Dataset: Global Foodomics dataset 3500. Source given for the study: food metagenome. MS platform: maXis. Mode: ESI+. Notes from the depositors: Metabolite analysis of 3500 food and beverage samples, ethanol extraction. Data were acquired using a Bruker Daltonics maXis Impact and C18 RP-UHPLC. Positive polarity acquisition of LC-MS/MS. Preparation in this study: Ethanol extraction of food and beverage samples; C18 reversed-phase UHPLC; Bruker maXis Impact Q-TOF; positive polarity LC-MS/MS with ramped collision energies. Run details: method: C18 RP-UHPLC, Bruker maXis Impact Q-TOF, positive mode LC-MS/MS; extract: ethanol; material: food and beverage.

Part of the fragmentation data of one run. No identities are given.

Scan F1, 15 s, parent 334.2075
116.068: 59; 130.095: 43; 144.100: 146; 158.091: 35; 160.095: 1000; 161.098: 80; 175.117: 356; 189.132: 67

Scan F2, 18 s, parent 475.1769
87.055: 64; 88.039: 59; 116.032: 130; 127.038: 41; 129.016: 203; 133.059: 1000; 134.044: 373; 139.002: 90; 147.026: 62; 157.010: 75; 175.022: 131; 175.117: 588; 176.121: 53; 193.032: 32

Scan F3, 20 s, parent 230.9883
70.066: 109; 96.080: 81; 114.053: 100; 124.074: 39; 142.085: 1000; 143.087: 87; 229.153: 839

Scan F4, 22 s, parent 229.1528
70.065: 94; 96.079: 49; 114.054: 119; 114.089: 35; 124.074: 60; 142.084: 1000; 143.088: 55; 229.153: 834

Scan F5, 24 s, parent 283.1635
98.059: 56; 115.084: 36; 117.032: 145; 124.037: 240; 144.101: 132; 145.026: 651; 146.029: 47; 149.058: 132; 152.069: 34; 154.048: 42; 177.053: 1000; 178.056: 124; 206.116: 81

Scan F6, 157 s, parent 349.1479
81.033: 115; 85.027: 203; 97.026: 34; 99.043: 500; 103.038: 425; 109.026: 385; 127.036: 1000; 128.038: 38; 145.046: 129

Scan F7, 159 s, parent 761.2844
389.141: 1000; 390.144: 189; 391.146: 44; 395.130: 346; 396.133: 38

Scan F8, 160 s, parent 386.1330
85.029: 474; 97.027: 286; 103.038: 649; 127.038: 1000; 158.995: 403; 163.038: 320; 169.044: 514; 177.051: 388; 203.074: 289; 205.045: 311; 279.064: 320; 327.140: 619; 371.132: 259

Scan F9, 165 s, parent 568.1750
76.021: 158; 142.029: 230; 158.079: 633; 162.021: 354; 170.026: 279; 175.106: 113; 179.047: 572; 187.052: 139; 215.045: 179; 233.057: 216; 243.077: 101; 244.062: 566; 245.058: 193; 261.089: 1000; 262.087: 120; 319.085: 122; 336.122: 504; 364.098: 591; 365.100: 105; 439.130: 306; 493.144: 131; 568.176: 146

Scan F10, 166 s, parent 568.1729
76.021: 227; 130.048: 125; 142.030: 313; 158.079: 820; 162.020: 329; 170.025: 458; 174.055: 104; 179.046: 696; 187.050: 160; 215.047: 150; 233.056: 307; 244.062: 500; 245.060: 228; 261.088: 1000; 262.091: 174; 312.101: 121; 336.120: 628; 347.069: 120; 364.098: 648; 365.101: 145; 439.132: 306; 568.172: 151

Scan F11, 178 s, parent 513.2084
127.036: 73; 145.030: 105; 158.079: 80; 177.053: 1000; 178.057: 113; 244.058: 63; 265.156: 46; 279.092: 49; 513.207: 64

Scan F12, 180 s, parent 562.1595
105.068: 41; 127.037: 51; 133.064: 169; 161.058: 1000; 162.061: 139; 193.082: 714; 194.090: 98; 201.159: 41; 526.259: 45

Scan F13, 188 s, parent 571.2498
127.036: 45; 145.027: 86; 145.046: 58; 177.053: 1000; 178.057: 87; 248.126: 47; 265.153: 172; 571.249: 150

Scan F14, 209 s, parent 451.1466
107.049: 224; 127.037: 442; 165.088: 407; 185.037: 161; 289.103: 1000

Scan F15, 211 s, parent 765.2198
127.036: 42; 145.048: 56; 153.017: 23; 161.060: 72; 193.082: 99; 217.159: 23; 273.074: 31; 331.099: 138; 457.113: 158; 458.116: 34; 473.070: 27; 491.087: 65; 603.166: 32; 619.167: 38; 620.175: 22; 637.142: 21; 763.205: 47; 765.223: 1000

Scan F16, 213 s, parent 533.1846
127.036: 64; 177.051: 91; 223.060: 205; 224.064: 136; 347.093: 96; 371.132: 69; 371.165: 65; 389.142: 128; 409.184: 112; 411.156: 56; 471.183: 400; 472.185: 127; 473.165: 114; 473.205: 68; 515.171: 64; 531.203: 74; 533.190: 1000

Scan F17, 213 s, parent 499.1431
105.069: 62; 127.038: 63; 133.063: 267; 134.065: 46; 145.048: 37; 161.058: 1000; 162.021: 95; 162.061: 81; 179.047: 190; 193.048: 183; 193.084: 382; 194.050: 37; 194.087: 67; 233.058: 71; 308.090: 167

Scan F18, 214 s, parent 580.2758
145.046: 50; 153.015: 41; 247.158: 45; 253.177: 46; 314.215: 45; 316.226: 56; 329.060: 40; 332.222: 415; 333.222: 74; 347.089: 45; 431.102: 48; 494.277: 98; 495.278: 40; 536.285: 1000; 537.290: 312; 538.296: 116; 577.208: 50; 580.276: 913

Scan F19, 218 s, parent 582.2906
127.040: 56; 193.047: 55; 316.231: 105; 332.223: 158; 333.226: 89; 334.237: 455; 335.240: 88; 437.214: 80; 496.288: 109; 536.282: 665; 537.290: 224; 538.299: 1000; 539.307: 321; 580.273: 671; 582.291: 726

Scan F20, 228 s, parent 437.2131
107.083: 54; 133.100: 50; 159.116: 55; 161.131: 411; 162.135: 81; 163.144: 55; 189.162: 110; 191.176: 174; 193.048: 113; 201.160: 155; 207.171: 58; 219.172: 361; 220.176: 68; 227.091: 52; 237.184: 217; 255.062: 50; 353.155: 241; 387.129: 75; 395.166: 238; 396.167: 63; 435.199: 122; 437.214: 1000

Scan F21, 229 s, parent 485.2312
130.049: 144; 147.078: 69; 147.116: 64; 159.113: 69; 175.110: 67; 175.147: 61; 199.145: 83; 215.140: 131; 217.080: 62; 217.157: 1000; 218.160: 163; 249.052: 148; 249.130: 304; 250.133: 72; 321.150: 264; 338.178: 221; 404.190: 91; 449.209: 58; 450.197: 69; 467.222: 344; 468.226: 89; 485.233: 75

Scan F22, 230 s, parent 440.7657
72.080: 151; 84.080: 96; 86.096: 184; 110.069: 1000; 112.038: 197; 129.100: 859; 166.059: 335; 169.058: 177; 223.152: 158; 234.123: 113; 248.149: 136; 251.149: 289; 258.142: 175; 266.160: 657; 267.161: 115; 286.139: 103; 345.247: 259; 361.236: 146; 379.246: 244; 438.220: 133; 439.157: 183; 439.229: 344

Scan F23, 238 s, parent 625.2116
317.064: 34; 477.987: 46; 540.005: 118; 558.016: 44; 622.029: 1000; 623.032: 241

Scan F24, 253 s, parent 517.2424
95.011: 110; 95.047: 126; 133.063: 113; 161.058: 1000; 171.115: 96; 175.074: 111; 183.115: 97; 187.073: 107; 197.095: 98; 205.047: 341; 215.103: 117; 243.100: 145; 279.138: 113; 321.185: 118; 349.179: 127; 367.190: 130; 369.204: 146; 395.180: 110; 411.215: 96; 455.210: 109; 469.222: 258; 515.227: 118

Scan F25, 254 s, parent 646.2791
85.028: 66; 99.044: 58; 103.037: 70; 109.027: 154; 127.037: 817; 128.040: 55; 145.048: 220; 147.027: 67; 177.126: 356; 187.059: 118; 213.037: 133; 217.157: 89; 231.049: 291; 235.167: 1000; 236.171: 155; 253.178: 203; 273.059: 124; 291.069: 203; 339.070: 62; 357.084: 65; 375.092: 129; 393.098: 48

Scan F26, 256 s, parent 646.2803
85.028: 59; 103.037: 47; 109.027: 117; 127.037: 534; 145.047: 186; 147.030: 60; 177.125: 524; 178.129: 70; 187.058: 125; 193.048: 49; 213.037: 127; 217.157: 238; 231.048: 202; 235.167: 1000; 236.171: 121; 237.181: 56; 253.180: 119; 273.055: 58; 291.067: 104; 357.082: 46; 375.092: 114; 379.214: 47

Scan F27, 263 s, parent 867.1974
127.035: 18; 128.040: 13; 193.048: 24; 203.032: 36; 204.035: 11; 215.033: 11; 229.050: 9; 337.144: 16; 355.151: 20; 451.093: 16; 459.127: 11; 461.104: 13; 473.125: 44; 521.126: 14; 603.196: 11; 662.668: 16; 665.169: 201; 666.175: 62; 667.166: 19; 675.155: 69; 676.152: 16; 867.196: 1000

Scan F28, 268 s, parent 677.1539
127.039: 82; 193.048: 1000; 194.050: 154; 237.183: 85; 261.026: 51; 309.027: 66; 327.038: 67; 332.062: 72; 335.061: 51; 341.065: 84; 393.048: 52; 411.060: 102; 435.070: 58; 495.080: 148; 496.084: 56; 572.127: 52; 581.131: 196; 582.147: 52; 677.149: 171

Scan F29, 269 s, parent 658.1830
127.039: 100; 193.047: 1000; 194.048: 111

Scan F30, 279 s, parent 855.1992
109.027: 189; 127.036: 504; 128.041: 43; 145.048: 185; 169.046: 31; 187.057: 58; 203.032: 1000; 204.034: 166; 253.070: 133; 271.079: 175; 289.091: 52; 293.042: 43; 311.054: 106; 415.121: 36; 449.107: 32; 473.111: 116; 491.118: 124; 492.122: 38

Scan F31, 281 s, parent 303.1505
186.080: 36; 187.086: 30; 191.074: 44; 196.088: 32; 197.076: 35; 198.064: 41; 218.099: 36; 225.111: 30; 227.112: 31; 240.122: 45; 246.102: 29; 250.101: 114; 256.099: 238; 257.104: 27; 265.106: 347; 266.132: 29; 274.150: 30; 279.141: 50; 288.144: 122; 294.145: 279; 295.147: 52; 303.151: 1000

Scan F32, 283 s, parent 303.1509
177.078: 27; 186.082: 25; 191.076: 57; 198.065: 38; 200.078: 43; 212.097: 27; 218.098: 59; 221.098: 32; 226.094: 25; 227.103: 32; 250.102: 99; 256.100: 96; 260.114: 30; 265.105: 261; 274.109: 33; 279.141: 37; 285.141: 24; 288.145: 124; 289.149: 44; 294.146: 336; 295.148: 32; 303.150: 1000

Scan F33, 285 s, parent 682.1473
109.028: 56; 127.037: 138; 193.048: 1000; 194.050: 94; 203.031: 320; 285.031: 66; 332.067: 61; 341.071: 77; 345.047: 61; 367.066: 68; 393.051: 59; 411.062: 121; 463.084: 52; 485.109: 57; 495.078: 114; 496.089: 57; 514.107: 75; 547.079: 67; 586.123: 283; 586.627: 173; 587.126: 66; 682.145: 451

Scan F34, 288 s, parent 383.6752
107.047: 70; 242.088: 44; 287.124: 41; 289.127: 61; 298.134: 45; 303.113: 46; 304.126: 74; 306.142: 59; 313.139: 97; 326.158: 46; 332.162: 59; 352.163: 48; 354.669: 79; 360.673: 206; 361.173: 44; 365.663: 63; 368.667: 182; 369.168: 64; 369.676: 147; 374.670: 400; 375.169: 166; 383.675: 1000

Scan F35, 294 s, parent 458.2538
144.099: 1000; 145.104: 108; 458.254: 103

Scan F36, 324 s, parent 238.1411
109.065: 53; 119.084: 135; 120.079: 46; 136.110: 360; 137.094: 54; 148.075: 274; 150.128: 56; 178.121: 1000; 179.121: 93; 238.142: 66

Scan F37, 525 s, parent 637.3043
147.117: 80; 239.043: 43; 337.021: 231; 338.025: 45; 393.085: 405; 394.088: 44; 525.179: 371; 526.183: 112; 581.242: 1000; 582.244: 345; 637.307: 381

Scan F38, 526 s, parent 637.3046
147.114: 75; 239.046: 40; 337.023: 308; 338.027: 33; 393.085: 386; 394.088: 69; 469.115: 62; 525.179: 357; 526.182: 84; 581.243: 1000; 582.245: 317; 583.249: 80; 637.305: 300

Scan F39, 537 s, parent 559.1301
223.057: 77; 224.059: 43; 225.053: 45; 226.038: 36; 285.009: 38; 299.055: 32; 300.057: 38; 301.059: 66; 356.066: 35; 357.068: 67; 358.065: 31; 559.130: 1000

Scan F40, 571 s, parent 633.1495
223.062: 102; 224.064: 36; 225.049: 73; 268.001: 36; 281.048: 24; 283.043: 29; 285.011: 27; 287.005: 36; 299.063: 58; 300.061: 33; 301.058: 54; 355.069: 72; 356.069: 68; 357.064: 198; 358.067: 53; 359.027: 26; 359.055: 27; 361.027: 26; 372.107: 22; 373.092: 28; 374.097: 28; 633.150: 1000

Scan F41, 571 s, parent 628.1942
73.046: 56; 149.042: 72; 167.050: 80; 223.062: 546; 225.040: 243; 267.000: 100; 281.049: 121; 285.009: 404; 286.008: 121; 287.006: 99; 299.058: 525; 300.063: 104; 341.016: 93; 355.070: 1000; 356.069: 426; 357.064: 193; 359.028: 291; 360.026: 97; 371.100: 201; 372.102: 65; 373.098: 85; 429.090: 143

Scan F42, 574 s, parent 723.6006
91.053: 8; 135.114: 9; 148.995: 6; 183.040: 7; 261.218: 18; 317.247: 8; 335.258: 19; 595.471: 127; 596.473: 57; 597.471: 11; 723.603: 1000

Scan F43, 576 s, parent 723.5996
81.069: 49; 97.102: 59; 107.084: 55; 119.086: 47; 121.099: 116; 127.016: 51; 135.115: 70; 148.997: 90; 149.130: 61; 161.128: 79; 183.040: 55; 261.218: 73; 317.249: 50; 335.257: 223; 336.253: 71; 575.492: 64; 595.473: 719; 596.476: 474; 597.482: 166; 598.493: 58; 601.526: 65; 723.603: 1000

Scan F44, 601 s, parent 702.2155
167.053: 138; 223.061: 513; 224.063: 99; 225.043: 141; 281.048: 139; 285.009: 256; 297.081: 98; 299.060: 429; 300.062: 101; 341.019: 175; 355.070: 1000; 356.068: 353; 357.071: 144; 359.027: 402; 360.027: 165; 371.100: 255; 372.102: 108; 429.090: 285; 430.091: 155; 431.082: 117; 575.505: 213; 576.506: 110

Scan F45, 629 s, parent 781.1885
184.071: 112; 223.064: 103; 225.042: 45; 281.054: 42; 285.005: 36; 287.006: 40; 299.061: 70; 300.060: 55; 301.058: 78; 355.067: 153; 356.067: 174; 357.067: 175; 359.023: 67; 360.024: 92; 361.025: 75; 371.102: 44; 373.097: 117; 429.089: 32; 430.083: 38; 431.083: 39; 779.548: 38; 781.188: 1000

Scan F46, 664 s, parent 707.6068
705.592: 40; 707.607: 1000

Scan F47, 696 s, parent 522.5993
519.434: 47; 522.598: 1000

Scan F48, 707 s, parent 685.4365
685.437: 1000

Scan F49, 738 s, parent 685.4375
684.636: 32; 685.330: 27; 685.439: 1000
